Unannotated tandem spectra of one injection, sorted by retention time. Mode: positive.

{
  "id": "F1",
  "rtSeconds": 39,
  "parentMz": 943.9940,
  "mass": [445.398, 465.819, 508.196, 660.648, 692.685, 719.771, 750.132, 755.123, 755.183, 772.285],
  "intensity": [83, 74, 83, 70, 100, 83, 96, 76, 72, 89]
}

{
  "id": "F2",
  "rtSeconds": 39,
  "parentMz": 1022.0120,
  "mass": [522.110, 563.797, 634.849, 708.993, 745.208, 943.976, 944.024, 944.837, 944.988, 945.058],
  "intensity": [30, 21, 26, 36, 23, 100, 54, 28, 39, 29]
}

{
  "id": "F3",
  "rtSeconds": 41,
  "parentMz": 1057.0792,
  "mass": [114.096, 136.073, 401.277, 601.697, 644.630, 782.713, 943.982, 944.996, 946.036, 955.352],
  "intensity": [28, 44, 29, 31, 29, 36, 100, 53, 34, 29]
}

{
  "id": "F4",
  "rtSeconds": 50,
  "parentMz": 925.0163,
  "mass": [245.939, 247.934, 321.927, 563.961, 565.959, 677.983, 789.985, 790.996, 922.010, 923.012],
  "intensity": [4, 6, 5, 5, 5, 10, 15, 8, 100, 38]
}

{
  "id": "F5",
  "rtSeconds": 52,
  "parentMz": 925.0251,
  "mass": [339.920, 453.955, 565.958, 677.979, 678.968, 789.987, 922.011, 923.016],
  "intensity": [5, 4, 5, 12, 4, 12, 100, 32]
}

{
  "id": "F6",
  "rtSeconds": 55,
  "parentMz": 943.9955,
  "mass": [132.982, 606.266, 675.743, 694.860, 699.680, 700.601, 714.696, 723.920, 750.045, 821.624],
  "intensity": [82, 69, 90, 100, 57, 75, 55, 67, 59, 75]
}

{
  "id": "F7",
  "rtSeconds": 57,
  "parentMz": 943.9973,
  "mass": [406.983, 414.859, 424.469, 460.823, 558.361, 581.885, 628.800, 767.137, 923.012, 943.993],
  "intensity": [35, 41, 36, 42, 58, 59, 39, 44, 35, 100]
}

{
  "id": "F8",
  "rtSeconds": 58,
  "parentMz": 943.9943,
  "mass": [260.062, 330.901, 392.854, 451.475, 512.301, 620.433, 639.995, 666.734, 775.912, 851.095],
  "intensity": [100, 53, 46, 61, 61, 47, 53, 49, 67, 72]
}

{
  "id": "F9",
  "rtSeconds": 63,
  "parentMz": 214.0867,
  "mass": [63.032, 85.969, 101.005, 120.944, 133.904, 136.073, 138.951, 168.928, 178.902],
  "intensity": [36, 36, 37, 38, 36, 100, 33, 41, 37]
}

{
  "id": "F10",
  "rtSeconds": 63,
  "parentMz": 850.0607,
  "mass": [105.009, 382.815, 496.823, 522.761, 560.795, 646.664, 718.709, 807.978, 808.014, 809.040],
  "intensity": [56, 48, 44, 40, 46, 39, 37, 100, 56, 50]
}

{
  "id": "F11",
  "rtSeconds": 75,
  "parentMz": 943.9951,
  "mass": [581.030, 616.701, 658.725, 680.657, 721.710, 728.721, 748.944, 842.974, 909.582, 943.991],
  "intensity": [25, 22, 21, 26, 21, 24, 21, 21, 24, 100]
}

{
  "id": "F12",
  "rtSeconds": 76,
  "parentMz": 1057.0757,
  "mass": [51.956, 136.073, 137.073, 146.055, 451.962, 771.018, 799.046, 943.977, 944.983, 946.152],
  "intensity": [24, 100, 26, 22, 26, 21, 21, 83, 43, 23]
}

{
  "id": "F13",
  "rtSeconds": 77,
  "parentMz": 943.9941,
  "mass": [133.983, 513.531, 615.036, 677.840, 747.811, 749.701, 753.395, 766.162, 940.967, 943.992],
  "intensity": [37, 46, 55, 46, 49, 55, 36, 42, 48, 100]
}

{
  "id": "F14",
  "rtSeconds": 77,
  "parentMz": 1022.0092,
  "mass": [472.782, 848.536, 894.583, 943.485, 943.996, 944.060, 944.133, 944.958, 944.999, 945.987],
  "intensity": [35, 31, 24, 26, 100, 31, 39, 31, 25, 26]
}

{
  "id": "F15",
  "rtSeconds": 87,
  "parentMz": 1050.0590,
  "mass": [114.098, 129.048, 534.752, 633.135, 633.786, 641.380, 673.783, 697.670, 850.207, 881.989],
  "intensity": [38, 100, 35, 36, 34, 45, 29, 40, 49, 35]
}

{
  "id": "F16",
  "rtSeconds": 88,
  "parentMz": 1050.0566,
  "mass": [128.071, 129.054, 412.826, 703.628, 735.140, 812.765, 828.141, 895.614, 944.009, 1005.924],
  "intensity": [71, 100, 44, 33, 30, 37, 44, 28, 30, 39]
}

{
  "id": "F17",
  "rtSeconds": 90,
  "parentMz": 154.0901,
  "mass": [48.423, 60.816, 118.544],
  "intensity": [100, 5, 16]
}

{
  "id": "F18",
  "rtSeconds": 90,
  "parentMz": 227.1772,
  "mass": [84.121, 84.884, 114.090, 114.963, 120.944, 138.958, 143.958, 158.077, 184.969, 220.200],
  "intensity": [30, 34, 100, 33, 38, 36, 25, 34, 35, 36]
}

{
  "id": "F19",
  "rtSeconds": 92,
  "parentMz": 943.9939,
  "mass": [214.980, 234.893, 436.329, 438.360, 452.000, 605.718, 627.733, 788.649, 940.992, 943.995],
  "intensity": [29, 27, 29, 27, 31, 24, 25, 23, 31, 100]
}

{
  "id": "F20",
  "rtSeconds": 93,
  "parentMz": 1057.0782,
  "mass": [136.072, 137.078, 154.081, 198.020, 673.747, 805.083, 943.987, 944.201, 946.014, 981.740],
  "intensity": [64, 20, 39, 21, 16, 15, 100, 17, 16, 17]
}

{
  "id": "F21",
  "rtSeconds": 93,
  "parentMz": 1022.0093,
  "mass": [101.007, 193.129, 525.946, 581.746, 587.916, 631.749, 943.923, 943.988, 945.022, 945.179],
  "intensity": [52, 31, 42, 45, 28, 29, 33, 100, 30, 45]
}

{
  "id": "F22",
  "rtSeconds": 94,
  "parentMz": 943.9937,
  "mass": [305.116, 428.098, 504.711, 504.970, 525.161, 576.725, 735.156, 748.682, 849.951, 943.980],
  "intensity": [22, 24, 18, 33, 22, 27, 26, 29, 24, 100]
}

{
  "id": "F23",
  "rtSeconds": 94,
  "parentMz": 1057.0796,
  "mass": [136.072, 138.049, 569.596, 625.724, 827.534, 897.956, 943.977, 944.976, 945.029, 947.003],
  "intensity": [75, 20, 19, 21, 34, 20, 100, 46, 56, 25]
}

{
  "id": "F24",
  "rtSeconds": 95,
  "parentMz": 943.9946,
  "mass": [166.046, 217.075, 424.482, 496.960, 507.882, 684.692, 719.487, 795.034, 896.662, 944.001],
  "intensity": [42, 31, 21, 32, 23, 30, 26, 24, 28, 100]
}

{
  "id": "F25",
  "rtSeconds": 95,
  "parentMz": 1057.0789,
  "mass": [81.973, 136.039, 136.072, 585.525, 613.019, 897.902, 914.632, 943.990, 944.139, 944.977],
  "intensity": [25, 16, 60, 14, 16, 17, 16, 100, 16, 32]
}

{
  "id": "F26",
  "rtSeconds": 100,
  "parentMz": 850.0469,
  "mass": [499.764, 503.951, 583.990, 584.962, 599.722, 635.953, 656.969, 675.971, 807.423, 807.995],
  "intensity": [21, 17, 20, 21, 21, 18, 21, 19, 23, 100]
}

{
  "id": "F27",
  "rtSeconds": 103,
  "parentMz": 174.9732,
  "mass": [91.954, 106.990, 122.942, 138.956, 140.950, 156.960],
  "intensity": [30, 35, 40, 51, 38, 100]
}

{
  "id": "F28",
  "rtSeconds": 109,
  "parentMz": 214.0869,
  "mass": [136.071, 136.920, 138.916, 150.962, 156.955, 160.068, 174.094, 178.928, 192.079, 194.906],
  "intensity": [100, 44, 46, 35, 35, 42, 37, 36, 36, 31]
}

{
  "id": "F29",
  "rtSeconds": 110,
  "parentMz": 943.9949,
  "mass": [190.044, 454.797, 458.821, 488.781, 498.483, 593.634, 676.327, 733.737, 742.329, 943.984],
  "intensity": [29, 33, 28, 43, 32, 28, 45, 35, 33, 100]
}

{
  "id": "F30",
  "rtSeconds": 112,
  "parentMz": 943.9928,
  "mass": [107.977, 133.982, 338.310, 478.812, 510.815, 621.703, 724.225, 752.685, 902.058, 943.995],
  "intensity": [22, 35, 32, 20, 22, 30, 30, 27, 20, 100]
}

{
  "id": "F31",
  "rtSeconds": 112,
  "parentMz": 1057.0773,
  "mass": [133.976, 136.068, 138.082, 448.722, 507.397, 752.008, 753.712, 861.252, 943.990, 944.993],
  "intensity": [22, 42, 21, 20, 21, 19, 20, 19, 100, 24]
}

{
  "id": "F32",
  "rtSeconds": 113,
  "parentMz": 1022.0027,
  "mass": [571.831, 572.702, 622.780, 644.797, 699.047, 784.150, 787.978, 895.655, 943.993, 944.989],
  "intensity": [28, 36, 31, 30, 34, 36, 37, 37, 100, 29]
}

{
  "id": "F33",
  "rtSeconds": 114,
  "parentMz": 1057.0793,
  "mass": [135.992, 136.073, 137.075, 698.616, 776.349, 783.269, 942.128, 943.998, 944.992, 945.964],
  "intensity": [21, 71, 30, 20, 28, 25, 27, 100, 38, 23]
}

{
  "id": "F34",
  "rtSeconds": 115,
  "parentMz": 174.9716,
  "mass": [87.877, 113.941, 116.969, 120.942, 131.061, 138.952, 148.944, 156.960, 157.957, 174.974],
  "intensity": [33, 34, 39, 30, 33, 32, 42, 33, 38, 100]
}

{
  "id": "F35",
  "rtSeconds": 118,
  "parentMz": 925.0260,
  "mass": [383.957, 451.951, 453.942, 454.934, 563.960, 677.974, 679.004, 789.986, 922.013, 923.016],
  "intensity": [4, 4, 4, 6, 4, 7, 6, 14, 100, 34]
}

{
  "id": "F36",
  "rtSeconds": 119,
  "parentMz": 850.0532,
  "mass": [177.982, 216.190, 319.933, 483.822, 564.946, 576.716, 610.680, 655.735, 808.009, 808.041],
  "intensity": [35, 37, 53, 59, 35, 36, 35, 42, 100, 58]
}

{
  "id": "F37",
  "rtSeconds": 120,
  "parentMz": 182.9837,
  "mass": [50.917, 97.972, 98.963, 100.931, 115.958, 116.935, 126.967, 138.944, 142.066, 159.955],
  "intensity": [86, 55, 100, 69, 62, 76, 52, 79, 95, 83]
}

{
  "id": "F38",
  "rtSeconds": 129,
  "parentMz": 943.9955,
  "mass": [111.959, 295.073, 490.490, 655.862, 695.820, 700.717, 734.768, 742.780, 775.618, 944.001],
  "intensity": [20, 32, 25, 21, 31, 19, 22, 23, 20, 100]
}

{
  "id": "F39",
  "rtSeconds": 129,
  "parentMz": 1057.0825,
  "mass": [136.050, 136.072, 286.907, 654.416, 806.614, 859.308, 907.560, 943.864, 943.982, 945.009],
  "intensity": [23, 88, 23, 18, 27, 24, 19, 17, 100, 23]
}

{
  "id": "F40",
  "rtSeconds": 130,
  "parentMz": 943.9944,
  "mass": [136.073, 394.148, 525.923, 555.003, 586.806, 674.687, 697.675, 760.624, 840.051, 943.985],
  "intensity": [24, 22, 12, 17, 13, 14, 13, 18, 12, 100]
}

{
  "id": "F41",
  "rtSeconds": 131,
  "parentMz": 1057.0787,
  "mass": [136.072, 302.345, 472.773, 513.770, 852.523, 897.574, 943.993, 944.991, 945.980, 956.693],
  "intensity": [29, 23, 17, 25, 23, 16, 100, 60, 20, 20]
}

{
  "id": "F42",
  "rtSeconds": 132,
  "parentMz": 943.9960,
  "mass": [158.962, 302.829, 328.978, 433.266, 437.206, 580.507, 747.730, 909.288, 912.550, 943.984],
  "intensity": [24, 23, 20, 26, 22, 27, 21, 23, 20, 100]
}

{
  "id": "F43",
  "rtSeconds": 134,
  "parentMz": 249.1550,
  "mass": [60.058, 135.058, 136.073, 167.045, 177.910, 178.910, 216.943, 234.951],
  "intensity": [42, 27, 100, 33, 41, 29, 35, 53]
}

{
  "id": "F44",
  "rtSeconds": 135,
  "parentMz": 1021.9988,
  "mass": [107.966, 151.856, 567.219, 655.954, 667.721, 718.831, 766.785, 943.864, 943.993, 944.983],
  "intensity": [26, 29, 34, 27, 28, 28, 34, 28, 100, 29]
}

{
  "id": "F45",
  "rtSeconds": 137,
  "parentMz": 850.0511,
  "mass": [145.997, 155.002, 320.926, 406.903, 666.220, 697.722, 794.882, 807.997, 808.993, 810.011],
  "intensity": [47, 45, 44, 42, 59, 45, 45, 100, 63, 53]
}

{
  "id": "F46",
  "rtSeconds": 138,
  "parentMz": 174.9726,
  "mass": [115.962, 138.953, 140.120, 140.910, 156.960, 157.962, 160.106],
  "intensity": [31, 100, 17, 14, 20, 22, 18]
}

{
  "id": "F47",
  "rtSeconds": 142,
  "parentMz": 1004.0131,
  "mass": [132.984, 509.709, 641.148, 677.970, 728.662, 757.712, 786.682, 815.508, 944.001, 945.014],
  "intensity": [94, 73, 90, 60, 56, 71, 75, 75, 100, 60]
}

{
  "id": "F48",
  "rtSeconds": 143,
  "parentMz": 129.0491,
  "mass": [116.754, 116.931, 117.213],
  "intensity": [31, 100, 35]
}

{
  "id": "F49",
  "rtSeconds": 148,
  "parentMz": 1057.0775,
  "mass": [130.831, 135.001, 136.071, 137.069, 796.578, 870.148, 901.957, 943.989, 944.057, 946.973],
  "intensity": [25, 24, 57, 26, 24, 31, 31, 100, 24, 26]
}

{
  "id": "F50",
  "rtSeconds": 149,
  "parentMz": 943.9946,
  "mass": [406.064, 494.112, 511.841, 631.553, 712.643, 739.621, 795.629, 855.502, 855.543, 943.993],
  "intensity": [29, 17, 20, 18, 23, 19, 18, 16, 21, 100]
}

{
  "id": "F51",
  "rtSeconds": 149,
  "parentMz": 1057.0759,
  "mass": [96.082, 136.073, 137.076, 509.759, 532.108, 661.687, 696.188, 943.991, 944.109, 944.976],
  "intensity": [13, 48, 18, 18, 23, 12, 14, 100, 12, 23]
}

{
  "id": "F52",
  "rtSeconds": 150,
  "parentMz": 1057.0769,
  "mass": [99.135, 107.921, 107.966, 136.071, 220.940, 747.703, 776.655, 943.430, 943.988, 945.015],
  "intensity": [14, 16, 15, 30, 13, 15, 13, 14, 100, 14]
}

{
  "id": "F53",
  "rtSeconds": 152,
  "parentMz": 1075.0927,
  "mass": [154.093, 155.084, 157.077, 159.057, 200.915, 217.087, 859.099, 867.690, 908.941, 1057.927],
  "intensity": [100, 27, 37, 28, 24, 26, 31, 24, 25, 24]
}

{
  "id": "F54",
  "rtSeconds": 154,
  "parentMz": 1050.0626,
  "mass": [129.048, 130.054, 636.094, 728.163, 755.632, 768.202, 807.355, 809.863, 943.999, 1005.342],
  "intensity": [100, 50, 47, 50, 52, 39, 42, 55, 46, 46]
}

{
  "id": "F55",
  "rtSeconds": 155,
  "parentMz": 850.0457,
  "mass": [161.034, 171.997, 359.942, 572.713, 575.507, 601.708, 613.492, 654.951, 660.735, 807.992],
  "intensity": [35, 53, 29, 39, 66, 31, 41, 32, 53, 100]
}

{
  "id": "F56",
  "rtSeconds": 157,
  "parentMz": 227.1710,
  "mass": [100.953, 104.954, 106.951, 114.090, 115.093, 166.932],
  "intensity": [14, 22, 28, 100, 24, 25]
}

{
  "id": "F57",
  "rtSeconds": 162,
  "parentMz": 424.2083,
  "mass": [56.989, 145.855, 152.033, 188.062, 188.890, 198.044, 204.042, 216.049, 217.056, 234.060],
  "intensity": [27, 29, 48, 26, 31, 100, 29, 64, 42, 42]
}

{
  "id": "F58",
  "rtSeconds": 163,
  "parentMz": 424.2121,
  "mass": [152.035, 152.057, 172.055, 188.060, 198.042, 199.038, 216.051, 234.063, 283.134, 311.045],
  "intensity": [24, 21, 23, 41, 100, 24, 79, 42, 31, 25]
}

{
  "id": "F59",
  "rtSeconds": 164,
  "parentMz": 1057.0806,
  "mass": [114.961, 129.990, 136.072, 474.849, 680.211, 844.674, 851.229, 861.533, 943.993, 944.977],
  "intensity": [29, 28, 61, 22, 28, 21, 23, 21, 100, 42]
}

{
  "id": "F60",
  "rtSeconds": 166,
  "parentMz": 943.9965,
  "mass": [107.960, 203.008, 307.126, 342.887, 351.865, 424.486, 574.715, 604.812, 661.896, 753.489],
  "intensity": [100, 88, 62, 63, 68, 62, 83, 57, 88, 57]
}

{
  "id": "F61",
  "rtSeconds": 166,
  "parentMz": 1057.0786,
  "mass": [129.981, 136.072, 716.123, 734.002, 796.061, 901.975, 943.986, 944.123, 944.671, 944.992],
  "intensity": [39, 100, 31, 39, 31, 37, 86, 31, 31, 41]
}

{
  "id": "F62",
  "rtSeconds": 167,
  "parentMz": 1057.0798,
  "mass": [135.899, 136.070, 493.461, 669.687, 763.597, 812.215, 943.987, 944.891, 944.993, 945.996],
  "intensity": [20, 30, 25, 17, 15, 17, 100, 16, 83, 19]
}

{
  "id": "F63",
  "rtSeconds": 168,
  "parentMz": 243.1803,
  "mass": [97.989, 99.038, 101.019, 102.089, 121.100, 123.113, 145.049, 146.045, 172.075, 172.917],
  "intensity": [40, 36, 34, 100, 41, 37, 73, 35, 40, 38]
}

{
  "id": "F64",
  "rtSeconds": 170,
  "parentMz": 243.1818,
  "mass": [102.090, 105.056, 123.050, 123.111, 145.049, 146.057, 153.058, 202.105, 203.106, 206.921],
  "intensity": [100, 27, 28, 44, 69, 27, 32, 54, 28, 27]
}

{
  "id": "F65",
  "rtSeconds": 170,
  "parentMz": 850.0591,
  "mass": [176.064, 276.740, 428.176, 465.694, 477.120, 495.276, 575.512, 676.178, 701.798, 807.992],
  "intensity": [35, 33, 35, 31, 39, 42, 40, 33, 48, 100]
}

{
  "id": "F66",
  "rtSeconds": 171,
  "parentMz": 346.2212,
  "mass": [84.066, 95.083, 102.087, 114.056, 123.112, 146.118, 173.009, 246.131, 246.900, 273.053],
  "intensity": [42, 55, 90, 59, 100, 43, 46, 39, 66, 41]
}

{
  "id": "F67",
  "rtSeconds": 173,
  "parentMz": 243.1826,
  "mass": [53.035, 62.902, 87.903, 93.072, 102.091, 102.115, 119.933, 123.115, 128.105, 184.165],
  "intensity": [7, 6, 7, 6, 100, 7, 7, 51, 13, 7]
}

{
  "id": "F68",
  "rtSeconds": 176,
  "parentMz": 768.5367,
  "mass": [102.090, 184.171, 202.102, 286.176, 287.187, 334.889, 385.284, 585.414, 662.691, 768.540],
  "intensity": [82, 70, 71, 38, 39, 53, 39, 40, 40, 100]
}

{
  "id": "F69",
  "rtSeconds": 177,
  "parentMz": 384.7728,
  "mass": [102.091, 103.094, 114.090, 168.933, 201.105, 234.176, 241.132, 279.189, 313.197, 324.213],
  "intensity": [100, 24, 24, 20, 20, 23, 24, 24, 23, 21]
}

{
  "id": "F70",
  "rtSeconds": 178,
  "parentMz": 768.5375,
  "mass": [102.092, 128.100, 202.103, 285.184, 303.197, 345.232, 385.274, 467.338, 556.059, 768.538],
  "intensity": [100, 26, 31, 26, 25, 24, 29, 37, 25, 46]
}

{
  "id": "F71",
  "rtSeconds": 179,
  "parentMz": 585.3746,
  "mass": [102.091, 128.100, 145.044, 210.094, 226.145, 270.161, 271.163, 408.306, 451.835, 585.371],
  "intensity": [97, 42, 50, 53, 44, 89, 52, 53, 49, 100]
}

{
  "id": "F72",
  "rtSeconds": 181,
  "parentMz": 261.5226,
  "mass": [92.061, 101.024, 102.091, 116.105, 123.114, 140.070, 145.048, 146.050, 202.105, 218.924],
  "intensity": [28, 28, 47, 100, 37, 27, 43, 26, 62, 26]
}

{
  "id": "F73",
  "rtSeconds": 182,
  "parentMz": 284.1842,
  "mass": [101.974, 102.093, 126.054, 128.116, 145.051, 156.102, 168.107, 171.096, 184.090, 202.109],
  "intensity": [34, 41, 59, 35, 35, 37, 35, 100, 32, 35]
}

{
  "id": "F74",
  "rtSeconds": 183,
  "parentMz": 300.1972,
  "mass": [115.036, 115.064, 116.106, 123.115, 126.055, 143.090, 145.050, 159.070, 202.106, 245.147],
  "intensity": [84, 76, 46, 88, 45, 60, 81, 39, 100, 47]
}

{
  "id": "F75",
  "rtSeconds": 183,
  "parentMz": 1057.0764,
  "mass": [135.000, 136.069, 137.069, 296.110, 593.237, 651.202, 742.916, 763.653, 943.984, 944.996],
  "intensity": [29, 35, 36, 32, 29, 27, 32, 30, 100, 39]
}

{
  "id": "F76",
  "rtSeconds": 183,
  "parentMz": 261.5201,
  "mass": [102.094, 116.105, 124.121, 127.039, 128.102, 169.099, 202.111, 203.111, 218.091, 238.887],
  "intensity": [35, 100, 36, 42, 72, 36, 28, 42, 28, 33]
}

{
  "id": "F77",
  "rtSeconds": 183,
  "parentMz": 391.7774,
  "mass": [102.092, 116.105, 142.123, 149.021, 166.151, 202.103, 207.101, 228.112, 232.170, 324.219],
  "intensity": [26, 100, 25, 26, 23, 32, 31, 31, 28, 40]
}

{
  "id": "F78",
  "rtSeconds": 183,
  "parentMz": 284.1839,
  "mass": [95.079, 99.045, 99.062, 101.023, 123.116, 145.049, 183.108, 202.108, 203.104, 223.149],
  "intensity": [11, 15, 10, 10, 24, 100, 10, 56, 12, 12]
}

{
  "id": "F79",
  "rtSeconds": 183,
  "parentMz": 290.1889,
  "mass": [101.024, 102.094, 123.116, 124.119, 143.092, 145.046, 154.893, 172.057, 202.107, 232.938],
  "intensity": [100, 60, 80, 66, 63, 92, 60, 58, 87, 60]
}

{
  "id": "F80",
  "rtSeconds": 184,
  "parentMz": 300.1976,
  "mass": [102.089, 116.106, 123.116, 143.092, 145.048, 159.062, 202.106, 216.119, 227.131, 245.143],
  "intensity": [34, 77, 44, 50, 80, 53, 100, 41, 25, 33]
}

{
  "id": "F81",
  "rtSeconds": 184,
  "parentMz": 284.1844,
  "mass": [99.041, 101.049, 102.092, 123.117, 128.111, 145.048, 170.086, 184.095, 186.994, 202.105],
  "intensity": [61, 32, 42, 57, 25, 100, 23, 25, 24, 89]
}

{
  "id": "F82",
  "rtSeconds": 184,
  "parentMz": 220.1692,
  "mass": [102.110, 107.045, 108.049, 133.063, 143.996, 146.068, 161.089, 162.094, 178.122, 220.173],
  "intensity": [60, 78, 47, 45, 39, 37, 50, 37, 52, 100]
}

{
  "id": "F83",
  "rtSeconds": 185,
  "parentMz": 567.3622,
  "mass": [123.116, 152.940, 202.103, 246.997, 393.264, 472.423, 486.273, 486.300, 511.304, 567.368],
  "intensity": [70, 44, 75, 39, 38, 44, 44, 41, 44, 100]
}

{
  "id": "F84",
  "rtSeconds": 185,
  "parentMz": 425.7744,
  "mass": [102.089, 123.113, 143.107, 184.132, 202.104, 203.106, 245.153, 285.180, 297.682, 324.211],
  "intensity": [32, 51, 23, 47, 100, 38, 25, 53, 36, 28]
}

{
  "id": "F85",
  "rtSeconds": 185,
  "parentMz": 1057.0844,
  "mass": [114.107, 232.098, 528.332, 558.940, 621.693, 655.160, 884.948, 943.987, 945.021, 946.015],
  "intensity": [53, 41, 49, 42, 38, 41, 38, 100, 60, 39]
}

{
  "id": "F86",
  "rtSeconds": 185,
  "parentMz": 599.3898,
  "mass": [99.042, 116.101, 143.064, 185.164, 198.180, 202.099, 217.125, 298.203, 434.788, 471.563],
  "intensity": [37, 38, 39, 36, 36, 100, 41, 36, 50, 46]
}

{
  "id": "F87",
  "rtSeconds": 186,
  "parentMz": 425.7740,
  "mass": [99.042, 123.115, 145.048, 185.137, 202.108, 208.849, 246.159, 256.148, 284.181, 325.256],
  "intensity": [22, 34, 61, 21, 100, 21, 20, 21, 23, 20]
}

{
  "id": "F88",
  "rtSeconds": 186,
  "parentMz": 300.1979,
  "mass": [99.045, 102.092, 115.036, 123.115, 124.117, 145.048, 159.062, 184.093, 202.105, 216.122],
  "intensity": [20, 48, 45, 100, 26, 27, 50, 21, 67, 70]
}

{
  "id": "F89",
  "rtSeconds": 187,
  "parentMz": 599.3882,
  "mass": [102.090, 162.074, 184.172, 190.123, 216.123, 264.935, 385.277, 386.274, 411.994, 599.390],
  "intensity": [100, 40, 44, 58, 50, 40, 39, 68, 57, 54]
}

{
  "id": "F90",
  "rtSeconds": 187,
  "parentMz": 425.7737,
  "mass": [123.113, 143.090, 145.050, 156.094, 184.133, 202.106, 204.939, 285.181, 324.217, 385.226],
  "intensity": [79, 100, 64, 50, 64, 70, 50, 64, 57, 50]
}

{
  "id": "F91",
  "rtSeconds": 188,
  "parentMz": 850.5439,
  "mass": [162.076, 202.105, 285.177, 485.292, 630.729, 664.732, 768.431, 769.440, 807.976, 850.545],
  "intensity": [57, 51, 49, 70, 44, 44, 46, 49, 100, 54]
}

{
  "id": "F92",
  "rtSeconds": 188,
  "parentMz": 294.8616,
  "mass": [99.044, 102.091, 123.117, 143.092, 145.049, 159.063, 184.096, 184.131, 202.109, 216.124],
  "intensity": [59, 92, 45, 33, 36, 30, 31, 33, 100, 48]
}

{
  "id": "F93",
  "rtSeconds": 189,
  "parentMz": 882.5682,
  "mass": [102.091, 123.114, 129.924, 202.108, 216.119, 285.191, 385.272, 581.368, 851.525, 882.560],
  "intensity": [28, 24, 30, 44, 40, 29, 39, 39, 28, 100]
}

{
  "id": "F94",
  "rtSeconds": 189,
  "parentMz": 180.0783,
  "mass": [88.863, 93.099, 97.968, 106.064, 143.078, 152.060, 153.058, 154.072, 163.142, 180.081],
  "intensity": [23, 22, 22, 19, 24, 30, 18, 18, 20, 100]
}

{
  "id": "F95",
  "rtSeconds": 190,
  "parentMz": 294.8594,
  "mass": [99.041, 101.030, 102.090, 123.114, 128.102, 143.091, 145.048, 184.169, 202.106, 216.120],
  "intensity": [30, 30, 88, 28, 32, 43, 100, 30, 44, 26]
}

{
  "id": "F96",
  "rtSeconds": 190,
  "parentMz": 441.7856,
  "mass": [102.088, 159.072, 184.174, 193.143, 202.102, 216.122, 228.121, 248.086, 284.185, 324.226],
  "intensity": [100, 32, 30, 30, 59, 40, 24, 26, 42, 39]
}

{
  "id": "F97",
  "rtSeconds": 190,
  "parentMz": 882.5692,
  "mass": [110.099, 184.169, 216.124, 292.143, 298.189, 385.256, 467.349, 594.790, 664.747, 882.574],
  "intensity": [33, 31, 39, 36, 30, 39, 64, 29, 33, 100]
}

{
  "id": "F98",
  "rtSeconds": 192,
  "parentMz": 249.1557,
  "mass": [98.953, 100.121, 115.956, 133.168, 136.069, 137.076, 152.949, 191.917, 196.951, 229.120],
  "intensity": [29, 44, 27, 30, 100, 33, 24, 40, 28, 37]
}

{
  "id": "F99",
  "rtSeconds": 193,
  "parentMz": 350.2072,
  "mass": [102.089, 123.115, 143.092, 145.052, 159.065, 202.104, 216.121, 217.128, 228.122, 250.160],
  "intensity": [32, 63, 88, 29, 73, 100, 57, 25, 30, 23]
}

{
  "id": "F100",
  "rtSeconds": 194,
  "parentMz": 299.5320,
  "mass": [99.043, 101.022, 102.089, 115.040, 116.105, 123.115, 145.050, 202.106, 216.124, 285.163],
  "intensity": [56, 41, 33, 41, 75, 55, 42, 100, 54, 36]
}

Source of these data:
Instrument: maXis
Sample: extract: methanol; run type: standard; dose: 10 µM
Project: NIH Pharmacologically Active Library
